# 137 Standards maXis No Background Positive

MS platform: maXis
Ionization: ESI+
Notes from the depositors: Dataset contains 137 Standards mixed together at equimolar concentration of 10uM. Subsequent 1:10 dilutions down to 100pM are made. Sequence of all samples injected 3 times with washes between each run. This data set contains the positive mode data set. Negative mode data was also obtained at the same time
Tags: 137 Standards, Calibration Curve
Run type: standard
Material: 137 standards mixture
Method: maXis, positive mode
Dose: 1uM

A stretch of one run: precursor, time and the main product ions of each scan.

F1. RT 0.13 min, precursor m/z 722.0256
'127.024' '8'
'309.061' '8'
'311.001' '8'
'325.332' '11'
'408.496' '8'
'644.010' '100'
'645.017' '14'
'645.089' '14'
'683.711' '8'
'705.638' '8'

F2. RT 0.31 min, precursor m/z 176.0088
'97.994' '15'
'101.003' '34'
'106.998' '34'
'107.991' '12'
'108.995' '13'
'116.004' '100'
'116.997' '18'
'117.999' '17'
'125.010' '68'
'126.008' '10'

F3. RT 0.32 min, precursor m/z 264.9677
'80.945' '18'
'95.931' '20'
'116.967' '38'
'158.959' '21'
'176.969' '100'
'177.967' '25'
'186.955' '20'
'191.955' '35'
'203.974' '20'
'204.965' '64'

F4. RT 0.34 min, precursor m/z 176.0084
'97.994' '15'
'101.003' '35'
'107.000' '42'
'109.988' '12'
'116.005' '100'
'117.004' '14'
'118.000' '13'
'125.011' '22'
'127.009' '11'
'134.980' '11'

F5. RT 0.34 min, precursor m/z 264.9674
'80.945' '33'
'131.952' '27'
'142.950' '26'
'158.957' '45'
'173.947' '28'
'175.974' '34'
'176.968' '100'
'186.956' '47'
'191.955' '39'
'204.964' '55'

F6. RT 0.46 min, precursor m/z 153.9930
'53.035' '5'
'79.021' '100'
'91.056' '9'
'104.990' '6'
'108.988' '8'
'110.074' '9'
'121.982' '8'
'126.999' '7'
'150.947' '8'

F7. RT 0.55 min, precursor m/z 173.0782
'79.039' '17'
'96.999' '21'
'97.990' '18'
'106.906' '15'
'107.003' '20'
'107.027' '17'
'116.004' '100'
'118.993' '17'
'125.010' '34'
'129.005' '19'

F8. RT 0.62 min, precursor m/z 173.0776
'68.911' '12'
'99.990' '15'
'101.987' '10'
'106.997' '17'
'109.989' '21'
'116.004' '100'
'120.001' '12'
'124.146' '13'
'125.008' '25'
'137.936' '12'

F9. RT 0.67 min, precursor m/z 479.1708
'271.046' '11'
'273.046' '9'
'289.060' '100'
'290.060' '21'
'291.060' '32'
'291.118' '9'
'292.064' '10'
'357.884' '8'
'400.178' '8'
'479.168' '69'

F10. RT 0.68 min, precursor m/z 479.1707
'271.052' '21'
'273.050' '10'
'289.060' '100'
'290.060' '13'
'291.059' '26'
'292.067' '7'
'299.058' '6'
'301.058' '7'
'356.032' '6'
'479.170' '51'

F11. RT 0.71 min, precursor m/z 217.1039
'106.999' '17'
'116.005' '100'
'117.001' '9'
'118.001' '10'
'118.995' '10'
'125.011' '35'
'137.003' '9'
'141.985' '7'
'146.006' '22'
'157.011' '16'

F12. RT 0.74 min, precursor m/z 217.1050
'97.994' '12'
'107.000' '13'
'107.994' '16'
'108.993' '13'
'116.005' '100'
'117.003' '15'
'125.010' '38'
'134.016' '13'
'137.000' '9'
'146.007' '22'

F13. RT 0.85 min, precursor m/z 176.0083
'99.986' '14'
'101.003' '21'
'107.000' '42'
'107.990' '14'
'108.994' '18'
'116.004' '100'
'117.003' '20'
'117.998' '15'
'125.011' '45'
'156.966' '13'

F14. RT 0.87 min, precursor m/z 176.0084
'97.994' '10'
'101.002' '20'
'107.000' '24'
'107.988' '12'
'108.995' '10'
'109.989' '9'
'116.004' '100'
'117.001' '15'
'125.011' '29'
'126.006' '22'

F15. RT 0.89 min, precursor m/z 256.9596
'84.958' '17'
'101.946' '19'
'102.929' '13'
'132.957' '18'
'134.955' '100'
'150.951' '27'
'152.966' '22'
'168.963' '24'
'180.986' '13'
'196.960' '13'

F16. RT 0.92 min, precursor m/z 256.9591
'81.072' '15'
'89.939' '17'
'133.916' '29'
'134.955' '100'
'136.915' '17'
'150.949' '19'
'152.948' '18'
'152.967' '50'
'168.962' '25'
'196.953' '16'

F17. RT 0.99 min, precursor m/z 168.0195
'81.989' '18'
'92.995' '31'
'99.011' '17'
'100.000' '70'
'101.002' '39'
'101.998' '31'
'102.967' '18'
'102.996' '18'
'108.016' '100'
'109.013' '45'

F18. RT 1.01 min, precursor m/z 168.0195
'90.996' '15'
'91.985' '19'
'92.990' '18'
'99.010' '19'
'100.000' '84'
'101.003' '29'
'101.999' '25'
'108.015' '100'
'136.920' '15'
'151.999' '19'

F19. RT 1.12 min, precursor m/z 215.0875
'97.994' '10'
'107.000' '34'
'108.993' '19'
'116.005' '100'
'117.999' '11'
'125.009' '66'
'126.006' '19'
'139.001' '9'
'146.007' '32'
'157.010' '10'

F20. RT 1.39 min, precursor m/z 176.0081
'91.100' '12'
'97.998' '12'
'101.003' '35'
'106.999' '24'
'107.992' '12'
'116.004' '100'
'117.001' '17'
'117.999' '24'
'125.011' '26'
'138.959' '12'

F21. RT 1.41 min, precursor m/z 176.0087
'101.002' '32'
'106.998' '39'
'107.993' '15'
'116.005' '92'
'117.004' '21'
'120.001' '20'
'125.009' '100'
'126.008' '12'
'138.013' '11'
'156.957' '16'

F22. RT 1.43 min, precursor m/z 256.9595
'118.921' '13'
'134.955' '100'
'136.948' '22'
'142.080' '16'
'148.131' '13'
'152.967' '27'
'158.020' '15'
'168.956' '19'
'178.958' '20'
'180.987' '14'

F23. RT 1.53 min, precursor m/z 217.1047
'106.999' '18'
'116.005' '100'
'117.001' '20'
'118.000' '14'
'120.990' '14'
'125.010' '42'
'127.003' '9'
'137.015' '9'
'139.000' '12'
'146.006' '22'

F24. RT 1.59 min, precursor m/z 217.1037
'106.999' '55'
'116.005' '100'
'117.003' '29'
'118.000' '49'
'123.978' '23'
'125.011' '46'
'126.009' '30'
'129.008' '15'
'145.008' '17'
'157.012' '57'

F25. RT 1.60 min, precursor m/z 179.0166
'82.942' '13'
'101.002' '100'
'102.998' '14'
'109.027' '13'
'109.995' '11'
'110.008' '16'
'111.982' '11'
'116.005' '11'
'117.998' '20'
'149.969' '13'

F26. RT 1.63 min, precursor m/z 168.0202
'91.987' '19'
'100.000' '66'
'101.001' '21'
'101.995' '28'
'102.997' '17'
'108.015' '100'
'108.030' '17'
'109.011' '21'
'110.008' '22'
'151.998' '16'

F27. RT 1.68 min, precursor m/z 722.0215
'101.004' '8'
'296.978' '8'
'341.259' '10'
'354.889' '9'
'368.866' '8'
'381.150' '9'
'473.186' '9'
'622.033' '11'
'644.011' '100'
'645.021' '13'

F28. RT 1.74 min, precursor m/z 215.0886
'97.992' '11'
'106.999' '10'
'107.998' '9'
'116.005' '100'
'117.001' '26'
'117.999' '27'
'125.010' '40'
'126.005' '14'
'141.985' '13'
'147.007' '9'

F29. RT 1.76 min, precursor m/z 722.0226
'129.048' '11'
'217.079' '12'
'318.871' '10'
'340.012' '10'
'415.995' '12'
'456.858' '11'
'494.807' '10'
'529.890' '11'
'644.008' '100'
'645.015' '20'

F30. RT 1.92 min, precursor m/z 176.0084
'100.876' '11'
'101.001' '32'
'106.867' '12'
'106.998' '32'
'115.965' '13'
'116.005' '100'
'116.999' '17'
'125.010' '36'
'138.951' '11'
'159.007' '16'

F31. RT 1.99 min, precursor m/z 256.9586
'72.945' '12'
'102.928' '13'
'109.091' '10'
'131.007' '10'
'132.962' '14'
'134.956' '100'
'134.991' '13'
'147.948' '10'
'150.950' '14'
'152.966' '31'

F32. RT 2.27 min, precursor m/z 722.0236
'87.033' '11'
'180.146' '11'
'204.187' '15'
'313.973' '12'
'338.003' '11'
'419.135' '12'
'626.802' '12'
'644.011' '100'
'645.012' '14'
'701.964' '16'

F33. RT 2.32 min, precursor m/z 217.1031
'97.998' '17'
'106.997' '25'
'116.003' '100'
'117.003' '31'
'117.998' '36'
'120.994' '23'
'125.008' '57'
'139.000' '28'
'143.982' '28'
'159.009' '25'

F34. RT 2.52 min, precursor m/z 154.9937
'54.998' '8'
'79.021' '100'
'108.041' '9'
'109.986' '6'
'115.965' '7'
'115.999' '16'
'133.926' '9'
'133.977' '6'
'141.990' '9'
'150.961' '7'

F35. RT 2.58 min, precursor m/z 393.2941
'137.989' '11'
'149.021' '100'
'164.964' '11'
'168.966' '11'
'180.058' '14'
'201.988' '14'
'255.116' '12'
'281.118' '11'
'313.234' '15'
'346.898' '12'

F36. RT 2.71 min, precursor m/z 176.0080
'97.992' '16'
'98.958' '16'
'106.997' '33'
'108.995' '25'
'116.004' '100'
'116.968' '19'
'117.997' '22'
'118.995' '15'
'125.011' '44'
'156.964' '19'

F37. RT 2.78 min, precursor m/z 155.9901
'48.962' '9'
'79.021' '100'
'80.025' '6'
'95.082' '5'
'116.003' '7'
'116.935' '6'
'117.008' '9'
'118.962' '6'
'120.987' '6'
'124.986' '6'

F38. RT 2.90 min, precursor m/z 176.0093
'98.986' '47'
'101.003' '87'
'106.997' '51'
'107.998' '50'
'109.000' '44'
'109.985' '72'
'115.974' '41'
'116.003' '100'
'118.001' '47'
'125.010' '96'

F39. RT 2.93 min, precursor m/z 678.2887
'147.092' '100'
'148.095' '13'
'359.099' '32'
'360.100' '6'
'456.723' '9'
'457.226' '4'

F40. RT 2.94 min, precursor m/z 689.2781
'147.090' '24'
'234.997' '100'
'467.715' '19'
'510.234' '35'
'510.734' '26'
'573.718' '85'
'574.220' '60'
'574.719' '14'
'616.239' '32'
'616.738' '22'

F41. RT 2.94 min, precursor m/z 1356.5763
'997.478' '25'
'998.473' '7'
'1015.495' '9'
'1016.505' '8'
'1077.458' '7'
'1124.441' '7'
'1209.492' '44'
'1210.488' '12'
'1211.479' '10'
'1356.574' '100'

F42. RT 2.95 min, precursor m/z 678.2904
'147.092' '100'
'148.095' '13'
'359.099' '26'
'456.723' '10'
'457.224' '7'

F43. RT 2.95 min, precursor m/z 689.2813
'147.092' '17'
'234.998' '100'
'467.716' '15'
'468.215' '17'
'510.232' '26'
'510.733' '16'
'573.717' '81'
'574.218' '50'
'574.716' '25'
'616.236' '33'

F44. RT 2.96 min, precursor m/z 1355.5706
'203.863' '17'
'998.480' '19'
'999.491' '18'
'1015.485' '28'
'1016.494' '17'
'1124.439' '25'
'1209.488' '59'
'1210.491' '62'
'1270.514' '17'
'1355.576' '100'

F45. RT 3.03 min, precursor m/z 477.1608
'136.076' '11'
'149.071' '76'
'150.075' '14'
'162.079' '13'
'278.128' '10'
'282.121' '100'
'283.126' '25'
'297.147' '64'
'298.149' '13'
'328.111' '19'

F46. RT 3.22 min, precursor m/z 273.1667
'93.072' '18'
'104.986' '11'
'117.010' '10'
'146.948' '11'
'178.047' '13'
'180.135' '10'
'185.013' '12'
'197.077' '10'
'271.148' '21'
'273.164' '100'

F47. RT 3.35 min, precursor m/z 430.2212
'116.071' '100'
'151.073' '61'
'158.072' '15'
'165.091' '31'
'174.071' '15'
'189.093' '62'
'281.112' '14'
'296.138' '32'
'370.198' '25'
'430.219' '77'

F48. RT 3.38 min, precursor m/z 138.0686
'89.040' '78'
'106.064' '62'
'107.989' '60'
'115.056' '70'
'116.993' '65'
'117.059' '60'
'118.066' '55'
'124.917' '59'
'125.011' '100'
'130.069' '60'

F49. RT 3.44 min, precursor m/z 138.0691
'77.882' '66'
'87.001' '58'
'89.039' '62'
'99.000' '100'
'113.040' '63'
'116.007' '79'
'116.995' '59'
'122.030' '96'
'125.017' '65'
'127.010' '81'

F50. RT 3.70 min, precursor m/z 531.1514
'297.039' '7'
'300.027' '10'
'315.050' '100'
'316.054' '13'
'317.049' '37'
'318.050' '4'
'325.047' '40'
'326.048' '5'
'327.044' '17'
'531.151' '15'

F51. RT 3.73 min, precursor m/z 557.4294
'100.111' '22'
'338.285' '10'
'356.293' '14'
'357.297' '5'
'398.302' '11'
'399.306' '3'
'416.320' '4'
'417.313' '3'
'497.404' '6'
'557.430' '100'

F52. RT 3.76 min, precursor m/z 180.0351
'101.002' '41'
'102.006' '10'
'106.031' '9'
'108.992' '9'
'137.016' '100'
'139.013' '9'
'165.012' '95'
'165.038' '10'
'166.011' '13'
'180.039' '11'

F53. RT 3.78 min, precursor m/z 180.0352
'78.871' '12'
'84.958' '11'
'93.044' '19'
'101.002' '79'
'118.945' '13'
'137.017' '100'
'139.054' '12'
'165.011' '68'
'166.012' '12'
'167.016' '11'

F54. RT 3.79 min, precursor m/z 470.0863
'121.088' '11'
'149.071' '73'
'162.080' '17'
'267.134' '10'
'278.128' '9'
'282.123' '100'
'283.126' '22'
'296.138' '11'
'297.147' '65'
'298.149' '10'

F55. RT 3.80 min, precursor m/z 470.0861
'121.088' '8'
'136.075' '8'
'149.072' '89'
'150.076' '8'
'162.077' '19'
'278.128' '7'
'282.123' '100'
'283.127' '20'
'297.147' '61'
'298.150' '14'

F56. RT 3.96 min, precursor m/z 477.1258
'168.049' '5'
'266.129' '16'
'268.109' '67'
'269.112' '14'
'282.124' '6'
'283.131' '100'
'284.133' '24'
'285.134' '5'
'314.094' '9'

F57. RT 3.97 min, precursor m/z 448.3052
'100.111' '56'
'110.071' '19'
'136.973' '20'
'161.131' '15'
'172.994' '13'
'243.174' '16'
'295.198' '13'
'331.216' '20'
'446.324' '100'
'448.307' '82'

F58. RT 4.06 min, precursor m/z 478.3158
'100.111' '20'
'142.124' '4'
'197.133' '9'
'213.163' '6'
'241.158' '5'
'259.169' '26'
'273.185' '5'
'283.169' '6'
'301.179' '9'
'478.316' '100'

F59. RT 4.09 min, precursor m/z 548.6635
'114.037' '35'
'122.060' '48'
'160.042' '100'
'162.054' '17'
'189.067' '19'
'217.061' '33'
'275.068' '45'
'311.100' '25'
'349.084' '89'
'350.086' '18'

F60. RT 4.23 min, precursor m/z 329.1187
'136.075' '16'
'149.071' '52'
'162.082' '14'
'170.909' '20'
'188.928' '17'
'252.112' '18'
'282.123' '100'
'283.130' '20'
'297.143' '31'
'327.175' '16'

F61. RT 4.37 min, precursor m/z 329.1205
'149.073' '28'
'162.080' '20'
'225.081' '12'
'252.113' '13'
'254.127' '18'
'267.098' '16'
'278.130' '16'
'282.123' '100'
'283.127' '20'
'297.143' '29'

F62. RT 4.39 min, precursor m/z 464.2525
'150.102' '78'
'151.075' '100'
'165.091' '61'
'174.066' '35'
'189.091' '95'
'204.160' '30'
'244.154' '29'
'307.177' '78'
'307.681' '29'
'327.159' '40'

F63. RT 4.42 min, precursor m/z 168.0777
'101.110' '89'
'133.044' '50'
'134.047' '23'
'135.995' '27'
'138.031' '30'
'145.029' '25'
'157.029' '42'
'158.040' '100'
'161.017' '35'
'166.053' '86'

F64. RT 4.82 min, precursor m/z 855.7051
'379.952' '8'
'604.788' '7'
'633.764' '19'
'718.651' '7'
'731.687' '100'
'732.693' '15'
'733.699' '5'
'760.668' '4'
'777.690' '23'
'778.693' '7'

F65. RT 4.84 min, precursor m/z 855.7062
'350.976' '7'
'379.950' '5'
'604.784' '15'
'633.763' '15'
'718.657' '5'
'731.688' '100'
'731.790' '5'
'732.691' '20'
'777.689' '30'
'778.692' '7'

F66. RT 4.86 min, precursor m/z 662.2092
'136.076' '10'
'149.072' '52'
'162.076' '19'
'182.064' '31'
'282.123' '62'
'283.124' '11'
'297.146' '100'
'298.149' '17'
'299.154' '11'
'662.206' '19'

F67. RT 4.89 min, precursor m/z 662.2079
'149.073' '54'
'162.079' '16'
'182.062' '20'
'282.123' '73'
'283.133' '9'
'296.137' '11'
'297.147' '100'
'298.147' '13'
'328.109' '33'
'662.217' '19'

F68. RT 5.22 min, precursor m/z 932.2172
'311.200' '5'
'439.223' '4'
'609.626' '4'
'644.009' '100'
'644.090' '6'
'645.013' '14'
'645.065' '8'
'646.018' '10'

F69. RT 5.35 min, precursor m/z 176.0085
'97.995' '34'
'98.986' '33'
'101.003' '51'
'107.000' '20'
'108.994' '17'
'109.986' '22'
'116.005' '72'
'125.009' '100'
'126.013' '19'
'152.983' '28'

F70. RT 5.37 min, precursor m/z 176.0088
'106.998' '14'
'116.006' '100'
'117.001' '13'
'117.997' '25'
'118.949' '13'
'119.944' '12'
'121.147' '13'
'125.010' '35'
'126.008' '14'
'160.078' '15'

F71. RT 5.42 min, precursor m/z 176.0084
'97.996' '16'
'101.001' '20'
'106.998' '14'
'107.987' '16'
'108.997' '10'
'116.005' '100'
'117.000' '14'
'117.998' '21'
'125.011' '52'
'128.009' '9'

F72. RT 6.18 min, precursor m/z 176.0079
'106.038' '34'
'106.999' '43'
'109.996' '39'
'116.005' '100'
'117.002' '36'
'117.986' '35'
'125.011' '57'
'138.951' '59'
'146.017' '42'
'151.027' '42'

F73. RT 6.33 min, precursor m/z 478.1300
'296.079' '10'
'406.070' '6'
'431.063' '6'
'432.059' '6'
'433.077' '32'
'434.078' '16'
'435.073' '17'
'475.126' '100'
'476.127' '58'
'478.129' '14'

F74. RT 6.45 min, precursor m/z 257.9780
'84.939' '16'
'84.962' '13'
'128.938' '15'
'134.956' '100'
'150.950' '27'
'152.965' '21'
'168.964' '17'
'171.951' '14'
'178.902' '14'
'178.946' '18'

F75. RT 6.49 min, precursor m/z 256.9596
'90.950' '13'
'101.950' '34'
'102.931' '14'
'133.915' '15'
'134.956' '100'
'150.952' '17'
'152.966' '25'
'163.884' '16'
'178.950' '20'
'180.987' '19'

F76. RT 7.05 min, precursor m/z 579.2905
'251.996' '7'
'257.121' '7'
'301.140' '100'
'301.204' '7'
'302.142' '17'
'303.152' '7'
'303.203' '11'
'319.023' '7'
'384.939' '7'
'575.876' '6'

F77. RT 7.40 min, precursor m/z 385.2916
'150.954' '13'
'172.914' '11'
'189.056' '14'
'214.989' '12'
'244.914' '10'
'248.975' '10'
'254.768' '11'
'309.206' '13'
'383.306' '16'
'385.289' '100'

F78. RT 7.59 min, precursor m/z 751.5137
'129.053' '20'
'133.977' '13'
'269.971' '12'
'323.882' '12'
'379.231' '11'
'631.000' '12'
'631.899' '14'
'748.287' '20'
'749.302' '17'
'751.514' '100'

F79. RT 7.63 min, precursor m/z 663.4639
'80.947' '6'
'121.066' '7'
'133.088' '6'
'278.826' '6'
'393.308' '5'
'406.862' '5'
'480.335' '6'
'599.138' '5'
'660.397' '5'
'663.464' '100'

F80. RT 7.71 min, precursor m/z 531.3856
'214.131' '2'
'217.134' '2'
'223.009' '2'
'252.934' '2'
'305.153' '2'
'346.224' '2'
'350.231' '2'
'381.266' '3'
'452.745' '2'
'531.387' '100'

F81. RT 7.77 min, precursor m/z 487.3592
'90.977' '15'
'119.021' '12'
'216.971' '11'
'228.956' '13'
'249.048' '12'
'267.879' '11'
'343.236' '11'
'344.828' '12'
'485.113' '15'
'487.359' '100'

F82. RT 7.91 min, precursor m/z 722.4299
'132.987' '5'
'161.005' '5'
'163.139' '5'
'326.095' '100'
'327.099' '29'
'328.097' '10'
'363.206' '5'
'413.273' '5'
'479.895' '5'
'644.024' '6'

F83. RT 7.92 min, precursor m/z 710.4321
'108.087' '7'
'283.309' '7'
'325.906' '6'
'326.094' '100'
'327.100' '23'
'327.172' '7'
'328.089' '12'
'393.280' '7'
'624.395' '6'
'698.890' '6'

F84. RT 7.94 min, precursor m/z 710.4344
'137.059' '7'
'179.036' '10'
'198.859' '12'
'260.956' '11'
'302.806' '8'
'326.097' '100'
'327.096' '27'
'328.093' '12'
'380.343' '7'
'549.737' '9'

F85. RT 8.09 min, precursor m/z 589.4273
'289.147' '10'
'311.256' '11'
'383.248' '10'
'404.852' '11'
'439.890' '10'
'457.036' '11'
'461.753' '10'
'511.056' '10'
'558.045' '10'
'589.426' '100'

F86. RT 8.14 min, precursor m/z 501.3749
'90.982' '4'
'158.963' '3'
'164.923' '3'
'167.983' '3'
'196.876' '3'
'223.247' '3'
'319.233' '3'
'352.773' '3'
'457.338' '3'
'501.376' '100'

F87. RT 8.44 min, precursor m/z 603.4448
'145.904' '8'
'198.993' '6'
'293.204' '6'
'294.230' '7'
'307.871' '6'
'421.271' '7'
'467.057' '6'
'565.892' '7'
'601.407' '8'
'603.443' '100'

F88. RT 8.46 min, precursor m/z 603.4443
'111.048' '13'
'203.069' '6'
'215.997' '7'
'216.928' '7'
'325.225' '6'
'343.217' '7'
'354.961' '6'
'461.941' '7'
'495.041' '6'
'603.445' '100'

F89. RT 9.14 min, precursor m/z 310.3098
'84.955' '22'
'87.068' '19'
'111.046' '29'
'116.106' '28'
'130.121' '25'
'156.945' '19'
'218.869' '27'
'284.289' '32'
'285.293' '44'
'310.310' '100'

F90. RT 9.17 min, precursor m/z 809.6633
'151.157' '2'
'347.098' '3'
'369.081' '2'
'429.162' '2'
'430.159' '2'
'748.318' '3'
'770.674' '3'
'771.673' '2'
'777.321' '4'
'809.663' '100'

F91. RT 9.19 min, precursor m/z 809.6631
'284.819' '3'
'383.086' '2'
'662.285' '2'
'716.058' '2'
'748.318' '3'
'769.659' '2'
'771.672' '2'
'776.311' '3'
'777.312' '2'
'809.665' '100'

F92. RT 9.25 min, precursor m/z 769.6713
'165.987' '20'
'178.999' '47'
'194.995' '54'
'195.996' '19'
'197.013' '30'
'213.010' '38'
'229.001' '45'
'247.008' '26'
'267.091' '21'
'769.674' '100'

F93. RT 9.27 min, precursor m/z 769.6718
'179.001' '19'
'180.983' '21'
'194.996' '39'
'197.012' '24'
'213.007' '39'
'214.985' '52'
'229.000' '57'
'247.014' '22'
'417.269' '20'
'769.677' '100'

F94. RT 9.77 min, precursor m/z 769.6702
'179.000' '57'
'194.995' '42'
'197.014' '40'
'210.994' '18'
'213.007' '26'
'214.985' '24'
'229.002' '65'
'230.003' '18'
'435.280' '14'
'769.673' '100'

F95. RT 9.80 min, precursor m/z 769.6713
'179.001' '36'
'194.997' '24'
'197.012' '32'
'198.994' '21'
'213.007' '30'
'214.990' '27'
'229.001' '67'
'247.014' '24'
'281.103' '21'
'769.672' '100'

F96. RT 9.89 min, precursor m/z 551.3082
'101.072' '76'
'127.109' '70'
'133.975' '69'
'135.121' '75'
'159.004' '67'
'212.007' '63'
'298.337' '94'
'418.232' '58'
'493.348' '100'
'494.353' '67'

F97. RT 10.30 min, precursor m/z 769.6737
'179.001' '41'
'180.981' '23'
'194.996' '41'
'197.011' '24'
'213.005' '27'
'229.000' '64'
'230.002' '20'
'231.000' '20'
'267.090' '26'
'769.671' '100'

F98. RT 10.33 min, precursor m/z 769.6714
'179.001' '39'
'194.998' '27'
'196.972' '27'
'197.011' '29'
'213.009' '46'
'229.001' '29'
'232.997' '38'
'267.093' '23'
'449.293' '24'
'769.672' '100'

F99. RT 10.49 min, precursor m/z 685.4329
'149.048' '7'
'157.095' '8'
'177.115' '7'
'278.312' '9'
'295.261' '7'
'493.398' '7'
'522.218' '8'
'597.389' '7'
'639.513' '7'
'685.435' '100'

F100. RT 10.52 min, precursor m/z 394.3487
'120.067' '9'
'133.095' '7'
'134.100' '12'
'135.103' '10'
'148.105' '7'
'163.147' '7'
'176.985' '7'
'191.005' '7'
'253.200' '7'
'394.349' '100'

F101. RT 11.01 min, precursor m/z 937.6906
'115.111' '96'
'117.090' '65'
'173.155' '100'
'175.134' '80'
'185.134' '36'
'214.156' '46'
'233.174' '59'
'243.177' '95'
'330.748' '32'
'545.360' '37'

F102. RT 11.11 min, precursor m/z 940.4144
'117.090' '34'
'173.154' '46'
'185.133' '71'
'214.154' '100'
'231.191' '43'
'233.177' '57'
'243.176' '36'
'272.195' '40'
'301.214' '30'
'347.277' '32'

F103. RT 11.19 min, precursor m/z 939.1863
'115.112' '47'
'117.092' '37'
'173.155' '100'
'175.132' '44'
'185.134' '56'
'186.125' '29'
'214.152' '37'
'233.174' '29'
'243.175' '39'
'330.239' '38'

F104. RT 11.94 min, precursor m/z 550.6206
'165.105' '16'
'169.986' '10'
'181.097' '8'
'223.062' '8'
'400.173' '9'
'488.195' '8'
'532.543' '10'
'547.356' '11'
'548.524' '9'
'550.625' '100'
